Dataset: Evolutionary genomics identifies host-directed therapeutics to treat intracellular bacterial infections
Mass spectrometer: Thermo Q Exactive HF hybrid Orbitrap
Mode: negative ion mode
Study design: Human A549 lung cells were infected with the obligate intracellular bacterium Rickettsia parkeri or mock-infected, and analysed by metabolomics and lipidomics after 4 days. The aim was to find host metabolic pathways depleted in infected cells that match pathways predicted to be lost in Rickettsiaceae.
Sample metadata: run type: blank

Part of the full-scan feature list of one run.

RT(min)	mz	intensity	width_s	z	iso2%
1.36	307.159	2.1e5	2	-	-
1.36	179.035	2.0e5	2	-	-
1.36	209.004	1.7e5	4	-	-
1.36	125.097	1.5e5	3	-	-
1.36	241.011	1.5e5	5	-	-
1.36	276.992	1.4e5	6	-	-
1.36	273.134	1.4e5	3	-	-
1.36	269.140	1.1e5	2	-	-
1.36	275.169	1.1e5	2	-	-
1.36	189.077	6.6e4	2	-	-
1.36	146.987	6.4e4	5	-	-
1.36	274.996	6.3e4	4	-	-
1.36	99.926	5.8e4	3	-	-
1.36	336.993	5.6e4	5	-	-
1.36	269.070	5.4e4	2	-	-
1.36	299.016	5.2e4	4	-	-
1.36	239.060	5.0e4	3	-	-
1.36	368.999	5.0e4	11	-	-
1.37	214.145	5.9e5	2	-	-
1.37	85.030	5.7e5	2	-	-
1.37	165.019	4.5e5	2	-	-
1.37	197.049	3.6e5	2	-	-
1.37	143.071	3.3e5	2	-	-
1.37	202.929	2.5e5	2	-	-
1.37	95.025	2.5e5	1	-	-
1.37	128.997	2.5e5	2	-	-
1.37	199.098	2.5e5	2	-	-
1.37	130.023	2.5e5	2	-	-
1.37	200.129	2.0e5	2	-	-
1.37	191.014	1.9e5	2	-	-
1.37	243.124	1.9e5	2	-	-
1.37	201.077	1.8e5	2	-	-
1.37	273.007	1.7e5	1	-	-
1.37	229.108	1.6e5	2	-	-
1.37	112.999	1.5e5	3	-	-
1.37	96.960	1.4e5	4	-	-
1.37	257.140	1.3e5	2	-	-
1.37	181.018	1.3e5	2	-	-
1.37	213.113	1.2e5	2	-	-
1.37	381.019	1.2e5	2	-	-
1.37	341.179	1.1e5	2	-	-
1.37	169.087	1.1e5	2	-	-
1.37	195.034	1.1e5	2	-	-
1.37	317.006	1.1e5	2	-	-
1.37	277.184	1.0e5	2	-	-
1.37	221.082	9.9e4	2	-	-
1.37	231.160	9.8e4	3	-	-
1.37	259.119	9.8e4	3	-	-
1.37	183.974	9.7e4	1	-	-
1.37	241.108	9.3e4	2	-	-
1.37	349.013	7.8e4	2	-	-
1.37	245.103	7.8e4	2	-	-
1.37	287.114	7.8e4	2	-	-
1.37	254.990	7.6e4	3	-	-
1.37	351.009	7.4e4	5	-	-
1.37	367.004	7.3e4	2	-	-
1.37	257.103	6.9e4	3	-	-
1.37	286.996	6.4e4	2	-	-
1.37	269.005	5.9e4	5	-	-
1.37	363.029	5.9e4	3	-	-
1.37	305.005	5.9e4	5	-	-
1.37	289.129	5.8e4	3	-	-
1.37	271.119	5.6e4	3	-	-
1.37	239.015	5.4e4	3	-	-
1.37	243.087	4.9e4	3	-	-
1.37	361.012	4.7e4	5	-	-
1.37	267.010	4.6e4	2	-	-
1.37	321.018	4.6e4	4	-	-
1.38	159.007	6.3e5	2	-	-
1.38	185.082	4.7e5	2	-	-
1.38	172.098	4.1e5	2	-	-
1.38	199.007	3.9e5	1	-	-
1.38	740.548	3.5e5	2	1	-
1.38	189.113	3.4e5	2	-	-
1.38	249.153	3.2e5	2	-	-
1.38	141.017	3.0e5	2	-	-
1.38	261.134	2.7e5	2	-	-
1.38	124.991	2.7e5	2	-	-
1.38	207.931	2.3e5	2	-	-
1.38	269.132	2.2e5	1	-	-
1.38	71.014	2.0e5	2	-	-
1.38	142.996	2.0e5	2	-	-
1.38	227.129	1.9e5	2	-	-
1.38	241.145	1.9e5	2	-	-
1.38	247.119	1.9e5	1	-	-
1.38	203.129	1.8e5	1	-	-
1.38	325.166	1.7e5	2	-	-
1.38	253.075	1.7e5	2	-	-
1.38	155.071	1.4e5	2	-	-
1.38	197.082	1.3e5	2	-	-
1.38	225.008	1.3e5	2	-	-
1.38	513.019	1.2e5	2	-	-
1.38	463.023	1.2e5	3	-	-
1.38	319.002	1.1e5	2	-	-
1.38	79.957	1.1e5	2	-	-
1.38	481.013	1.0e5	2	-	-
1.38	183.033	1.0e5	2	-	-
1.38	157.087	9.8e4	4	-	-
1.38	495.028	9.5e4	2	-	-
1.38	217.108	9.4e4	2	-	-
1.38	255.090	9.3e4	3	-	-
1.38	665.357	9.1e4	1	-	-
1.38	217.145	9.0e4	2	-	-
1.38	431.016	8.6e4	4	-	-
1.38	273.098	8.4e4	3	-	-
1.38	399.010	8.3e4	3	-	-
1.38	233.103	8.3e4	2	-	-
1.38	199.061	8.1e4	2	-	-
1.38	413.025	8.0e4	2	-	-
1.38	259.082	7.5e4	2	-	-
1.38	449.007	7.5e4	4	-	-
1.38	415.004	7.4e4	3	-	-
1.38	251.059	7.4e4	2	-	-
1.38	360.881	7.0e4	10	-	-
1.38	417.001	7.0e4	3	-	-
1.38	231.087	6.9e4	2	-	-
1.38	301.012	6.9e4	4	-	-
1.38	223.007	6.9e4	1	-	-
1.38	387.026	6.9e4	5	-	-
1.38	225.080	6.6e4	2	-	-
1.38	405.017	6.4e4	5	-	-
1.38	175.002	6.3e4	5	-	-
1.38	445.032	6.2e4	3	-	-
1.38	131.035	5.8e4	6	-	-
1.38	384.994	5.8e4	2	-	-
1.38	371.015	5.7e4	5	-	-
1.38	236.999	5.6e4	4	-	-
1.38	411.010	5.5e4	3	-	-
1.38	382.998	5.4e4	3	-	-
1.38	304.987	5.3e4	3	-	-
1.38	303.008	5.0e4	6	-	-
1.38	287.014	5.0e4	4	-	-
1.38	239.129	5.0e4	5	-	-
1.38	229.073	5.0e4	4	-	-
1.38	281.005	5.0e4	7	-	-
1.38	353.005	4.9e4	7	-	-
1.38	332.174	2.7e5	2	2	-
1.38	213.078	1.3e5	24	-	-
1.38	293.179	7.5e4	3	-	-
1.39	802.561	1.5e5	3	1	-
1.39	409.236	6.3e4	2	-	-
1.40	188.933	5.6e5	12	-	-
1.40	149.074	4.3e5	2	-	-
1.40	192.929	3.4e5	15	-	-
1.40	776.546	2.9e5	3	1	25
1.40	804.577	2.7e5	3	1	12
1.40	248.080	2.5e5	3	2	-
1.40	191.932	2.0e5	23	-	-
1.40	190.881	1.3e5	7	-	-
1.40	797.606	1.2e5	3	1	-
1.40	830.593	1.1e5	2	-	-
1.40	211.028	9.2e4	4	-	-
1.40	774.531	7.6e4	2	-	-
1.40	190.937	7.1e4	5	-	-
1.40	493.820	6.1e4	6	-	-
1.40	762.565	5.3e4	2	-	-
1.40	130.051	5.3e4	28	-	-
1.40	100.953	5.1e4	10	-	-
1.40	92.929	5.0e4	8	-	-
1.40	109.011	4.6e4	2	-	-
1.40	447.134	3.5e5	3	1	-
1.40	87.925	2.3e5	12	-	-
1.40	189.932	2.3e5	9	-	-
1.40	340.854	7.6e4	5	-	-
1.40	364.873	6.2e4	7	-	-
1.40	205.923	5.0e4	4	-	-
1.40	105.936	4.7e4	7	-	-
1.41	207.919	6.0e5	7	-	-
1.41	353.849	1.6e5	5	-	-
1.41	308.864	1.4e5	6	-	-
1.41	190.978	1.1e5	6	-	-
1.41	307.856	1.1e5	11	-	-
1.41	191.928	1.0e5	12	-	-
1.41	192.933	7.7e4	10	-	-
1.41	89.926	5.3e4	8	-	-
1.41	190.920	5.0e4	6	-	-
1.42	197.890	6.1e5	5	-	-
1.42	386.841	5.4e5	7	1	-
1.42	224.909	4.0e5	4	-	-
1.42	326.830	1.8e5	7	-	-
1.42	199.887	1.8e5	5	-	-
1.42	334.864	1.6e5	5	-	-
1.42	482.789	1.4e5	5	-	-
1.42	153.900	1.1e5	6	-	-
1.42	145.942	9.6e4	10	-	-
1.42	138.907	8.6e4	19	-	-
1.42	123.902	7.8e4	6	-	-
1.42	328.828	6.9e4	7	-	-
1.42	335.862	6.8e4	5	-	-
1.42	403.831	6.8e4	6	-	-
1.42	275.906	5.8e4	5	-	-
1.42	170.084	5.8e4	6	-	-
1.42	343.820	5.5e4	4	-	-
1.42	89.005	5.0e4	11	-	-
1.43	146.923	2.1e5	15	-	-
1.43	91.020	1.9e5	7	-	-
1.43	163.929	1.2e5	6	-	-
1.43	98.907	7.3e4	13	-	-
1.43	484.790	5.5e4	5	-	-
1.43	241.899	3.3e5	5	-	-
1.43	168.887	1.3e5	7	-	-
1.43	148.919	8.7e4	13	-	-
1.44	212.885	8.1e4	7	-	-
1.45	94.995	4.5e5	5	-	-
1.45	194.924	1.5e5	11	-	-
1.45	146.966	1.1e5	6	-	-
1.45	190.975	8.6e4	2	-	-
1.45	384.846	6.8e4	7	-	-
1.45	138.860	4.8e4	11	-	-
1.45	61.979	4.7e4	5	-	-
1.45	241.911	4.7e4	9	-	-
1.45	180.900	5.6e5	20	-	-
1.45	240.911	5.1e5	9	-	-
1.45	170.871	3.2e5	19	-	-
1.45	136.910	2.5e5	20	-	-
1.45	90.987	2.0e5	5	-	-
1.45	376.812	1.8e5	10	1	42
1.45	340.836	1.6e5	7	-	-
1.45	90.934	1.2e5	12	-	-
1.45	98.025	1.1e5	9	-	-
1.45	190.878	9.8e4	5	-	-
1.45	135.011	9.1e4	15	-	-
1.45	366.784	5.2e4	11	-	-
1.46	136.863	2.9e5	20	-	-
1.46	172.868	2.1e5	19	-	-
1.46	182.897	1.9e5	19	-	-
1.46	147.942	7.3e4	13	-	-
1.46	230.882	6.9e4	9	-	-
1.47	388.842	1.1e5	8	-	-
1.47	190.979	9.1e4	2	-	-
1.47	122.894	7.1e4	7	-	-
1.47	486.767	5.8e4	6	-	-
1.47	196.910	4.1e5	4	-	-
1.47	140.986	2.8e5	22	-	-
1.47	126.881	1.9e5	8	-	-
1.47	258.916	1.4e5	20	-	-
1.47	330.807	7.3e4	11	-	-
1.47	321.872	6.3e4	10	-	-
1.48	92.920	7.4e4	19	-	-
1.49	240.855	7.8e4	7	-	-
1.50	83.036	1.7e5	4	-	-
1.50	265.877	9.9e4	7	-	-
1.50	165.023	8.4e4	11	-	-
1.50	248.887	5.3e4	16	-	-
1.51	128.878	1.1e5	18	-	-
1.52	238.858	1.0e5	12	-	-
1.53	117.056	4.0e5	9	1	-
1.53	158.847	1.4e5	16	-	-
1.54	339.838	2.0e5	17	-	-
1.54	215.868	6.9e4	8	-	-
1.54	275.880	6.0e4	11	-	-
1.54	265.851	1.4e5	12	-	-
1.54	207.837	1.1e5	14	-	-
1.54	267.848	8.9e4	9	-	-
1.54	166.833	6.9e4	15	-	-
1.54	117.929	5.2e4	8	-	-
1.55	116.928	5.2e5	5	-	-
1.55	315.833	1.5e5	12	-	-
1.55	317.830	1.1e5	12	-	-
1.55	219.845	9.1e4	7	-	-
1.55	152.986	5.9e4	5	-	-
1.55	163.840	5.4e4	15	-	-
1.55	101.934	5.2e4	8	-	-
1.55	297.869	4.9e4	16	-	-
1.56	101.024	1.8e5	37	-	-
1.56	90.988	1.6e5	1	-	-
1.56	205.840	1.2e5	9	-	-
1.56	221.842	6.6e4	9	-	-
1.56	217.865	5.2e4	8	-	-
1.56	256.822	4.9e4	17	-	-
1.56	173.926	1.6e5	7	-	-
1.57	143.071	1.5e5	10	-	-
1.57	99.045	5.0e4	8	-	-
1.58	97.066	2.8e5	7	-	-
1.58	221.903	1.5e5	14	-	-
1.58	299.919	1.2e5	11	-	-
1.58	143.035	9.1e4	6	-	-
1.58	261.892	5.4e4	7	-	-
1.58	190.975	5.5e4	5	-	-
1.59	161.842	6.5e4	15	-	-
1.60	225.897	5.8e4	16	-	-
1.60	183.066	6.7e4	28	-	-
1.61	173.082	3.4e5	5	1	-
1.61	83.025	2.0e5	14	-	-
1.61	325.862	7.4e4	14	-	-
1.61	71.014	6.3e4	7	-	-
1.61	112.964	6.0e4	5	-	-
1.61	329.810	5.4e4	17	-	-
1.61	191.014	4.7e4	17	-	-
1.61	173.003	4.6e4	20	-	-
1.62	199.805	4.2e5	15	-	-
1.62	84.951	4.1e5	4	-	-
1.62	259.816	2.7e5	8	-	-
1.62	91.020	1.7e5	3	-	-
1.62	201.802	9.1e4	14	-	-
1.62	157.863	7.4e4	9	-	-
1.62	306.094	6.7e4	4	-	-
1.62	283.001	5.8e4	8	-	-
1.62	299.866	5.5e4	9	-	-
1.62	264.945	5.1e4	10	-	-
1.63	285.909	7.4e4	20	-	-
1.63	91.006	1.6e5	3	-	-
1.65	190.880	5.0e4	5	-	-
1.65	201.077	4.8e4	13	-	-
1.66	245.103	6.5e4	11	-	-
1.67	268.088	4.8e4	13	-	-
1.68	84.951	6.0e5	3	-	-
1.68	181.992	7.1e4	4	-	-
1.68	190.881	4.7e4	7	-	-
1.69	269.094	9.4e4	9	-	-
1.69	258.991	7.9e4	5	-	-
1.69	91.019	2.0e5	4	-	-
1.70	187.061	1.4e5	8	-	-
1.70	339.008	5.5e4	30	-	-
1.71	85.030	6.6e4	8	-	-
1.71	171.066	1.2e5	7	-	-
1.71	215.092	5.6e4	16	-	-
1.71	167.932	5.5e4	5	-	-
1.71	248.962	4.7e4	5	-	-
1.72	199.887	8.9e4	6	-	-
1.72	244.985	7.1e4	31	-	-
1.73	197.890	2.9e5	6	-	-
1.73	185.866	2.6e5	6	-	-
1.73	265.877	1.0e5	5	-	-
1.73	289.012	5.5e4	11	-	-
1.73	275.906	4.7e4	6	-	-
1.73	191.855	4.0e5	6	-	-
1.73	143.865	2.0e5	8	-	-
1.74	115.004	4.2e5	9	-	-
1.74	141.868	3.0e5	8	-	-
1.74	90.987	2.0e5	3	-	-
1.74	91.005	1.8e5	5	-	-
1.74	307.002	5.4e4	11	-	-
1.74	325.011	5.3e4	24	-	-
1.74	353.849	5.0e4	5	-	-
1.75	103.920	3.2e5	2	-	-
1.75	93.046	2.5e5	16	-	-
1.75	366.857	1.5e5	5	-	-
1.75	341.836	1.0e5	5	-	-
1.75	218.876	5.5e4	6	-	-
1.75	356.829	4.8e4	4	-	-
1.76	324.846	5.0e4	8	-	-
1.77	383.848	1.5e5	5	-	-
1.77	370.839	7.2e4	8	-	-
1.78	216.818	5.7e4	18	-	-
1.78	90.988	2.3e5	9	-	-
1.78	68.996	1.8e5	3	-	-
1.79	124.891	1.5e5	32	-	-
1.79	180.919	1.4e5	18	-	-
1.80	103.040	3.1e5	7	-	-
1.80	91.007	9.2e4	8	-	-
1.80	223.000	5.5e4	23	-	-
1.80	241.964	5.0e5	3	-	-
1.80	228.905	9.6e4	23	-	-
1.80	200.031	6.6e4	4	-	-
1.80	245.824	4.9e4	15	-	-
1.81	170.884	3.6e5	33	-	-
1.81	186.898	2.3e5	32	-	-
1.81	292.896	2.1e5	33	-	-
1.81	101.934	6.6e4	3	-	-
1.81	279.007	5.1e4	6	-	-
1.81	216.934	4.7e4	7	-	-
1.82	91.019	2.1e5	5	-	-
1.82	214.935	1.2e5	6	-	-
1.82	243.966	9.2e4	9	-	-
1.83	265.912	2.5e5	26	-	-
1.84	241.884	4.8e5	27	-	-
1.84	245.903	1.6e5	27	-	-
1.84	204.932	1.1e5	20	-	-
1.84	331.084	7.3e4	3	-	-
1.84	319.889	6.9e4	8	-	-
1.84	333.900	6.8e4	26	-	-
1.84	334.883	4.6e4	5	-	-
1.85	213.917	5.8e5	27	-	-
1.85	241.911	4.7e5	11	-	-
1.85	244.897	3.0e5	27	-	-
1.85	241.918	1.9e5	28	-	-
1.85	269.907	1.6e5	26	-	-
1.85	205.923	7.9e4	18	-	-
1.85	195.856	7.0e4	13	-	-
1.85	250.920	6.8e4	7	-	-
1.85	178.916	6.3e4	9	-	-
1.85	239.836	5.5e4	14	-	-
1.85	220.927	7.5e4	21	-	-
1.86	149.913	4.6e5	28	-	-
1.86	233.155	3.0e5	271	1	-
1.86	226.909	2.4e5	17	-	-
1.86	188.895	1.2e5	16	-	-
1.86	196.906	9.5e4	24	-	-
1.86	102.020	5.0e4	9	-	-
1.87	286.897	2.0e5	27	-	-
1.87	385.848	9.7e4	12	-	-
1.87	182.919	5.2e4	14	-	-
1.87	60.475	6.2e5	28	-	-
1.87	60.476	5.4e5	23	-	-
1.87	252.916	1.5e5	31	-	-
1.87	332.090	1.3e5	5	-	-
1.87	396.856	1.1e5	7	-	-
1.87	202.929	9.9e4	15	-	-
1.87	101.925	8.3e4	14	-	-
